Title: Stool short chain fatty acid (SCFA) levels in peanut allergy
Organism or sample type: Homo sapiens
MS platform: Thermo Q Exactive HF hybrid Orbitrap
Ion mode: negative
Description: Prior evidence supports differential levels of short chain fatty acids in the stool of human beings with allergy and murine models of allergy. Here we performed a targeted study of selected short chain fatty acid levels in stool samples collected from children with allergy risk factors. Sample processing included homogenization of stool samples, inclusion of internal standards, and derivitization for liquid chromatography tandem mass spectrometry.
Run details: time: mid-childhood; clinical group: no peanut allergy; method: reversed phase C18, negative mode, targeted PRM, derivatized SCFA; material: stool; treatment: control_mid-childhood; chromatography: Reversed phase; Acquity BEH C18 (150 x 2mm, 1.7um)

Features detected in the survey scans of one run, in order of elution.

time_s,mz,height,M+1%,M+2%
547,425.1621,1.1e4,-,-
547,213.0224,7.6e3,-,-
547,447.1440,5.8e3,-,-
547,159.8930,5.1e3,-,-
548,387.8759,5.2e3,-,-
548,470.1433,1.2e4,-,-
548,437.0986,6.2e3,-,-
548,201.9319,6.0e3,-,-
548,314.9242,5.4e3,-,-
548,160.9346,1.2e4,-,-
548,344.9792,9.5e3,-,-
548,265.1480,8.4e3,-,-
548,437.8488,6.3e3,-,-
548,394.1754,5.5e3,-,-
548,325.1482,5.3e3,-,-
548,340.2034,1.2e4,-,-
548,277.9066,5.4e3,-,-
549,442.1484,2.0e4,-,-
549,283.1343,1.4e4,-,-
549,246.1577,8.0e3,-,-
549,199.9393,5.3e3,-,-
549,151.0391,1.9e4,-,-
549,342.0514,1.6e4,-,-
549,344.0491,1.0e4,-,-
549,393.0995,5.1e3,-,-
550,421.8839,2.6e4,-,-
550,307.1503,6.5e3,-,-
550,180.9291,7.3e3,-,-
550,280.1311,6.8e3,-,-
550,369.1922,5.0e3,-,-
550,266.9101,6.4e3,-,-
550,273.9235,6.2e3,-,-
550,268.8686,5.3e3,-,-
550,243.1479,9.4e3,-,-
550,327.1911,5.5e3,-,-
551,313.1285,5.1e3,-,-
551,190.0140,9.2e3,-,-
551,315.1443,7.6e3,-,-
551,324.1759,1.5e4,-,-
551,478.1332,7.4e3,-,-
551,443.0962,6.6e3,-,-
551,201.9319,5.3e3,-,-
551,243.9561,5.0e3,-,-
551,415.1376,2.8e4,28,-
551,451.1142,9.0e3,-,-
552,263.8895,7.0e3,-,-
552,385.8802,5.9e3,-,-
552,321.1572,9.5e3,-,-
552,253.9036,5.3e3,-,-
552,285.1168,1.2e4,-,-
553,334.9927,2.7e4,-,-
553,355.1224,2.4e4,-,-
553,152.0344,7.9e3,-,-
553,350.0972,7.4e3,-,-
553,153.9324,5.8e3,-,-
553,408.2243,5.7e3,-,-
553,323.1688,5.4e3,-,-
553,304.0916,1.7e4,-,-
553,341.1793,1.3e4,-,-
553,339.1273,1.1e4,-,-
553,336.9902,8.3e3,-,-
553,189.9205,8.3e3,-,-
553,464.8788,7.3e3,-,-
553,210.9367,5.5e3,-,-
553,180.9304,5.0e3,-,-
553,327.1803,1.4e4,-,-
553,314.8742,1.1e4,-,-
553,218.9340,6.9e3,-,-
553,231.0873,5.5e3,-,-
553,180.9229,5.5e3,-,-
553,328.8947,5.1e3,-,-
554,282.1096,1.3e4,-,-
554,449.0144,7.8e3,-,-
554,386.8626,6.3e3,-,-
554,184.8950,6.2e3,-,-
554,275.0750,1.6e4,-,-
554,335.1479,1.2e4,-,-
554,333.8987,9.9e3,-,-
554,191.0708,8.3e3,-,-
554,269.0855,8.5e3,-,-
554,454.2101,8.3e3,-,-
555,323.9095,1.5e4,-,-
555,345.0521,1.1e4,-,-
555,443.8657,1.8e4,-,-
555,314.1691,1.6e4,-,-
555,230.8997,1.3e4,-,-
556,327.0849,2.4e4,-,-
556,325.0867,2.3e4,-,-
556,456.0754,2.2e4,-,-
556,401.9256,2.7e4,-,-
557,321.1767,2.5e4,-,-
557,245.6888,2.4e4,-,-
557,320.8910,2.2e4,-,-
557,196.9463,1.8e4,-,-
557,180.8990,1.7e4,-,-
558,221.3826,2.8e4,-,-
558,358.1475,2.4e4,-,-
558,479.2115,2.2e4,-,-
558,224.9989,2.0e4,-,-
558,246.9358,1.9e4,-,-
